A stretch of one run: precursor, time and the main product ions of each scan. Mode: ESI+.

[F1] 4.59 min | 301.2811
240.232, int 100.0
301.282, int 34.4
241.234, int 22.4
285.285, int 9.2
179.144, int 5.6
258.245, int 5.6
91.051, int 5.4
111.077, int 5.4
228.131, int 5.4
97.099, int 5.2
105.033, int 4.7
177.087, int 4.7
205.193, int 4.7
299.078, int 4.7
160.144, int 4.5
201.045, int 4.5
216.205, int 4.5
224.232, int 4.5
269.165, int 4.5
109.100, int 3.8
284.256, int 3.8
242.235, int 3.3

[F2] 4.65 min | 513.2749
461.323, int 100.0
147.114, int 96.4
510.964, int 96.4
183.123, int 82.1
191.137, int 82.1
283.253, int 78.5
449.216, int 78.5
246.926, int 75.0
209.162, int 71.4
303.290, int 71.4
329.201, int 71.4
115.874, int 67.8
225.141, int 67.8
227.129, int 67.8
291.151, int 67.8
239.240, int 60.7
477.203, int 60.7
425.134, int 46.4

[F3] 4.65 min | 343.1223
240.232, int 100.0
163.076, int 50.0
313.077, int 43.6
226.061, int 34.6
105.035, int 32.1
133.060, int 30.8
266.060, int 29.5
299.091, int 29.5
109.033, int 28.2
241.248, int 28.2
313.154, int 28.2
106.036, int 26.9
125.027, int 26.9
174.964, int 26.9
242.057, int 26.9
310.083, int 26.9
314.211, int 26.9
223.126, int 25.6
225.144, int 25.6
268.037, int 25.6
240.905, int 24.4
251.243, int 24.4
270.056, int 24.4
283.136, int 24.4
311.089, int 24.4
330.103, int 24.4
341.282, int 21.8
229.083, int 20.5

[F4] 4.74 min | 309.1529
185.096, int 100.0
178.078, int 87.4
161.057, int 73.3
107.048, int 72.5
277.123, int 68.5
162.068, int 59.1
133.065, int 55.9
163.076, int 52.0
267.102, int 51.2
229.086, int 48.8
137.060, int 47.3
256.107, int 43.3
147.080, int 38.6
119.047, int 37.8
153.068, int 35.4
235.075, int 34.7
115.054, int 33.1
145.063, int 32.3
177.087, int 31.5
176.078, int 30.7
159.081, int 29.1
148.043, int 28.3
255.102, int 27.6
224.080, int 26.8
91.052, int 25.2
189.091, int 23.6
182.067, int 21.3
216.118, int 21.3

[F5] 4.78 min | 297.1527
257.247, int 100.0
275.258, int 45.8
239.240, int 40.6
279.132, int 28.8
237.090, int 28.3
258.251, int 27.4
109.098, int 22.2
209.093, int 21.2
211.072, int 18.9
165.067, int 17.9
212.074, int 17.0
223.074, int 16.5
197.059, int 16.0
141.071, int 15.6
238.092, int 14.6
189.081, int 13.7
280.144, int 13.7
203.184, int 11.8
123.115, int 11.3
175.114, int 11.3
203.096, int 11.3
91.059, int 10.8
97.103, int 10.8
105.037, int 10.8
176.065, int 10.8
219.197, int 10.8
103.077, int 10.4
117.093, int 10.4

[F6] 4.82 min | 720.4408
288.289, int 100.0
433.148, int 90.5
403.101, int 53.5
434.145, int 26.7
289.291, int 25.6
455.133, int 14.6
270.285, int 12.5
388.081, int 11.4
418.131, int 11.4
149.064, int 10.3
551.833, int 9.5
345.065, int 9.2
450.148, int 9.2
220.101, int 8.8
357.092, int 8.8
211.018, int 8.4
696.556, int 8.4
123.121, int 8.1
204.121, int 8.1
444.266, int 7.7
105.074, int 7.3
315.195, int 7.3
341.095, int 7.3
351.245, int 7.3
211.130, int 7.0
269.204, int 7.0
338.208, int 7.0
360.078, int 7.0

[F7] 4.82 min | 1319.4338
455.132, int 100.0
887.272, int 63.4
440.104, int 29.0
888.271, int 22.8
456.133, int 19.6
426.093, int 17.7
425.086, int 14.1
889.280, int 10.9
570.730, int 7.6
380.274, int 7.2
471.108, int 7.2
672.742, int 7.2
215.066, int 6.9
410.955, int 6.9
441.112, int 6.9
497.158, int 6.9
690.143, int 6.9
457.139, int 5.4

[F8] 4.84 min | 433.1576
345.061, int 100.0
403.105, int 76.4
271.063, int 41.2
373.055, int 38.9
311.057, int 32.1
165.053, int 29.0
329.062, int 26.7
387.075, int 26.7
418.126, int 26.7
419.127, int 26.7
327.042, int 26.0
289.080, int 25.2
339.054, int 24.4
360.078, int 24.4
404.109, int 24.4
340.053, int 23.7
273.056, int 21.4
370.203, int 20.6
255.030, int 19.9
358.064, int 19.9
183.027, int 19.1
302.142, int 19.1
346.056, int 19.1
344.054, int 18.3
356.046, int 18.3
359.249, int 18.3
369.201, int 18.3
232.042, int 17.6

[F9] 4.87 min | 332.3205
149.059, int 100.0
98.984, int 58.0
288.230, int 47.8
237.082, int 39.1
151.114, int 34.8
95.086, int 33.3
105.032, int 33.3
270.293, int 33.3
176.984, int 30.4
296.676, int 30.4
102.087, int 29.0
196.094, int 27.5
209.153, int 27.5
229.991, int 27.5
275.111, int 27.5
280.229, int 27.5
316.275, int 27.5
315.217, int 26.1

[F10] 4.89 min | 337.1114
335.227, int 100.0
147.010, int 87.1
198.037, int 77.5
319.195, int 74.2
237.174, int 67.8
244.032, int 67.8
257.985, int 67.8
125.061, int 64.5
254.963, int 64.5
270.278, int 64.5
312.897, int 64.5
305.205, int 61.3
335.179, int 48.4

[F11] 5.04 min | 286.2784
268.261, int 100.0
269.265, int 22.1
238.255, int 17.4
250.253, int 12.4
135.115, int 6.3
286.277, int 5.1
98.101, int 4.9
111.079, int 4.9
151.149, int 4.9
230.132, int 4.9
163.149, int 4.5
171.073, int 4.5
103.075, int 4.3
173.130, int 4.3
111.115, int 4.1
114.064, int 4.1
132.108, int 4.1
181.153, int 4.1
243.231, int 4.1
100.118, int 3.9
167.148, int 3.9
187.169, int 3.9
233.207, int 3.9
263.942, int 3.9
97.066, int 3.7
125.099, int 3.7
139.106, int 3.7
168.147, int 3.7

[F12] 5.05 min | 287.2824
268.263, int 100.0
269.266, int 25.5
238.249, int 16.5
285.280, int 16.3
250.252, int 11.9
270.274, int 5.6
196.203, int 5.2
285.247, int 5.0
166.027, int 4.8
217.194, int 4.8
135.115, int 4.4
175.151, int 4.2
285.197, int 4.2
103.077, int 4.0
173.157, int 3.3
239.256, int 3.1

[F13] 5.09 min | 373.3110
254.247, int 100.0
255.249, int 26.3
331.215, int 7.1
297.989, int 5.3
156.067, int 5.1
146.095, int 4.7
354.232, int 4.7
357.216, int 4.5
371.244, int 4.5
105.027, int 4.3
225.147, int 4.3
317.254, int 4.3
114.094, int 4.0
127.146, int 4.0
161.134, int 4.0
189.002, int 4.0
197.148, int 4.0
241.084, int 4.0
203.179, int 3.8
340.181, int 3.8
356.210, int 3.8
365.148, int 3.8
370.321, int 3.8
256.255, int 3.6
313.208, int 3.6

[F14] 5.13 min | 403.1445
388.117, int 100.0
373.093, int 89.3
259.059, int 62.5
401.253, int 62.5
193.095, int 57.1
329.062, int 46.4
109.104, int 44.7
203.108, int 44.7
294.034, int 44.7
315.166, int 44.7
135.098, int 42.9
152.059, int 42.9
287.172, int 42.9
331.665, int 41.1
387.104, int 41.1
231.135, int 39.3
344.098, int 39.3
213.003, int 37.5
281.886, int 37.5
300.061, int 37.5
351.165, int 37.5
371.064, int 37.5
393.802, int 37.5
199.129, int 35.7
246.229, int 35.7
247.135, int 35.7
296.200, int 35.7
299.094, int 35.7

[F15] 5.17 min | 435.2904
119.085, int 100.0
281.138, int 30.2
120.089, int 29.3
416.211, int 25.0
135.078, int 21.4
415.212, int 17.6
282.141, int 16.2
107.084, int 15.1
147.064, int 12.9
300.109, int 11.3
418.219, int 10.6
129.052, int 9.7
105.068, int 9.0
301.106, int 7.4
92.059, int 6.5
233.074, int 6.5
263.132, int 6.3
91.055, int 5.9
108.086, int 5.9
199.112, int 5.9
211.070, int 5.9
435.286, int 5.9
110.103, int 5.6
419.274, int 5.6
133.063, int 5.4
201.047, int 5.4
212.070, int 5.4
433.248, int 5.4

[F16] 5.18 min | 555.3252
141.113, int 100.0
456.241, int 19.5
112.087, int 18.8
142.118, int 14.2
415.213, int 12.4
535.334, int 10.3
98.072, int 8.9
247.936, int 8.9
333.195, int 8.9
152.052, int 8.2
497.260, int 8.2
540.478, int 8.2
119.084, int 7.8
124.986, int 7.8
139.111, int 7.8
520.391, int 7.8
526.833, int 7.8
139.050, int 7.4
153.093, int 7.4
403.288, int 7.4
539.343, int 7.4
157.097, int 7.1
178.995, int 7.1
213.111, int 7.1
433.197, int 7.1
135.081, int 6.7
142.093, int 6.7
217.114, int 6.7

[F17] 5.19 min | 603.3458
415.230, int 100.0
227.126, int 65.0
397.219, int 41.1
586.331, int 40.8
567.316, int 33.9
585.324, int 33.2
568.319, int 31.8
416.235, int 28.4
549.311, int 27.4
398.217, int 26.3
228.129, int 12.1
153.090, int 11.1
125.096, int 10.3
365.127, int 10.3
245.143, int 10.0
323.183, int 9.7
98.102, int 8.9
107.085, int 8.9
241.140, int 8.4
379.207, int 8.4
493.318, int 7.1
172.104, int 6.3
284.261, int 6.3
109.102, int 6.1
285.933, int 6.1
381.275, int 6.1
97.103, int 5.8
108.086, int 5.8

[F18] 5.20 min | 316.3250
149.061, int 100.0
105.033, int 53.8
150.060, int 52.5
176.947, int 28.8
251.953, int 26.3
269.263, int 26.3
223.069, int 25.0
298.201, int 25.0
125.055, int 23.8
279.235, int 23.8
268.263, int 20.0

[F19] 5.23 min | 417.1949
119.085, int 100.0
166.088, int 21.2
177.122, int 21.2
327.123, int 18.6
280.150, int 17.8
333.203, int 17.8
150.058, int 17.0
107.086, int 16.1

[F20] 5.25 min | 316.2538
149.060, int 100.0
281.210, int 39.1
279.238, int 32.2
106.050, int 29.9
257.085, int 29.9
211.204, int 28.7
270.131, int 26.4
105.035, int 25.3
294.236, int 25.3
172.997, int 24.1
121.107, int 23.0
137.130, int 23.0
203.113, int 23.0
274.831, int 23.0
215.174, int 21.8
273.087, int 21.8
280.233, int 21.8
163.072, int 19.5
283.278, int 16.1

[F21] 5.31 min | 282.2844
252.266, int 100.0
135.117, int 74.1
121.102, int 72.2
264.269, int 72.2
145.126, int 55.6
139.113, int 51.9
117.080, int 46.3
192.185, int 46.3
205.190, int 46.3
209.193, int 46.3
201.047, int 44.5
154.126, int 42.6
187.171, int 42.6
261.165, int 42.6
95.082, int 40.8
131.108, int 40.8
171.057, int 40.8
191.181, int 40.8
253.270, int 40.8
115.077, int 38.9
194.098, int 38.9
249.174, int 38.9
267.273, int 38.9
159.092, int 37.0
181.204, int 37.0
265.250, int 37.0
177.165, int 35.2
225.218, int 35.2

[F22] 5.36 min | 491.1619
334.095, int 100.0
475.102, int 18.3
149.060, int 13.8
105.034, int 12.6
335.096, int 11.3
178.998, int 6.2
389.084, int 5.2
371.078, int 5.1
488.323, int 5.0
345.067, int 4.9
285.056, int 4.3
333.142, int 3.8
332.187, int 3.4
489.315, int 3.4
267.054, int 3.3
457.309, int 3.2
249.038, int 2.8
333.659, int 2.8
372.086, int 2.8
476.113, int 2.8
133.086, int 2.6
227.051, int 2.4
334.158, int 2.4
474.291, int 2.3
274.083, int 2.2
411.176, int 2.2
106.040, int 2.1
147.114, int 2.1

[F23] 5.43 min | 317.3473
149.059, int 100.0
105.032, int 35.5
150.062, int 19.6
165.167, int 13.8
245.229, int 12.7
161.132, int 12.2
233.161, int 12.2
192.191, int 11.1
203.179, int 11.1
210.054, int 11.1
263.241, int 11.1
286.175, int 11.1
137.125, int 10.6
163.150, int 10.6
169.125, int 10.6
262.948, int 10.6
106.087, int 10.1
193.160, int 10.1
215.165, int 10.1
281.185, int 10.1
301.226, int 10.1
315.149, int 10.1
135.116, int 8.5
279.235, int 7.9
315.175, int 7.4

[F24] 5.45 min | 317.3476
149.059, int 100.0
105.033, int 74.4
150.062, int 24.4
111.118, int 21.9
155.990, int 16.9
171.138, int 16.9
246.234, int 15.6
133.104, int 15.0
212.089, int 15.0
128.139, int 13.8
283.156, int 13.8
109.101, int 13.1
127.111, int 13.1
157.122, int 13.1
159.965, int 13.1
164.929, int 13.1
193.158, int 13.1
241.127, int 13.1
272.182, int 13.1
301.211, int 13.1
152.995, int 12.5
163.005, int 12.5
175.140, int 12.5
189.159, int 12.5
142.133, int 11.9
143.955, int 11.9
169.156, int 11.9
181.153, int 11.9

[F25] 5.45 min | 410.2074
104.025, int 100.0
289.179, int 100.0
123.119, int 96.2
163.078, int 96.2
194.114, int 92.3
227.876, int 92.3
280.269, int 92.3
144.091, int 88.5
175.137, int 88.5
312.145, int 88.5
323.047, int 88.5
105.073, int 84.6
163.106, int 80.8
393.349, int 80.8
324.156, int 76.9
145.922, int 73.1
153.088, int 73.1
306.129, int 73.1
391.281, int 73.1
373.231, int 57.7

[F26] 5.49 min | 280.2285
254.236, int 100.0
178.131, int 92.3
133.108, int 88.5
168.924, int 88.5
214.920, int 88.5
105.069, int 84.6
149.130, int 84.6
198.947, int 76.9
243.206, int 76.9
245.148, int 76.9
139.109, int 73.0
153.128, int 73.0
173.133, int 73.0
233.912, int 73.0
259.116, int 73.0
263.201, int 73.0
149.021, int 65.4

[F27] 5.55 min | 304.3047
285.278, int 100.0
212.237, int 84.2
91.056, int 71.0
92.054, int 65.8
219.130, int 63.1
97.993, int 55.3
201.152, int 52.6
213.239, int 52.6
136.932, int 50.0
165.134, int 50.0

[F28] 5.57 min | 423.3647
320.294, int 100.0
321.300, int 35.9
423.363, int 19.3
383.167, int 11.6
386.178, int 11.6
157.064, int 10.0
253.932, int 9.3
311.096, int 8.9
347.273, int 8.9
209.962, int 8.5
247.945, int 8.5
201.171, int 8.1
239.143, int 8.1
322.302, int 8.1
159.119, int 7.3
176.971, int 7.3
366.197, int 7.3
331.202, int 6.6
382.161, int 5.4
421.328, int 5.4

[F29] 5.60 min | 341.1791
191.106, int 100.0
133.066, int 31.5
173.097, int 16.5
192.107, int 14.4
131.048, int 14.1
325.148, int 13.8
117.070, int 13.1
107.049, int 12.8
145.068, int 10.1
105.069, int 9.2
161.093, int 9.2
326.137, int 8.9
333.174, int 8.3
184.924, int 8.0
297.152, int 8.0
119.082, int 7.3
147.082, int 7.3
325.245, int 7.0
339.218, int 7.0
302.253, int 6.7
105.035, int 6.4
116.064, int 6.4
118.050, int 6.4
132.049, int 6.4
151.012, int 6.4
251.092, int 6.4
279.192, int 6.4
311.240, int 6.4

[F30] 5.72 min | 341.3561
341.353, int 100.0
105.033, int 27.9
297.298, int 22.8
296.293, int 22.2
262.114, int 15.2
102.090, int 13.3
151.144, int 12.7
177.164, int 12.7
207.140, int 12.0
265.216, int 12.0
303.020, int 12.0
163.073, int 11.4
339.105, int 9.5
339.355, int 8.2

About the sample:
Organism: Homo sapiens
Mass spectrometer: maXis
Preparation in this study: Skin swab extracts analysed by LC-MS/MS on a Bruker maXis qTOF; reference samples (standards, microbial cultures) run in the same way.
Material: skin swab
Dataset: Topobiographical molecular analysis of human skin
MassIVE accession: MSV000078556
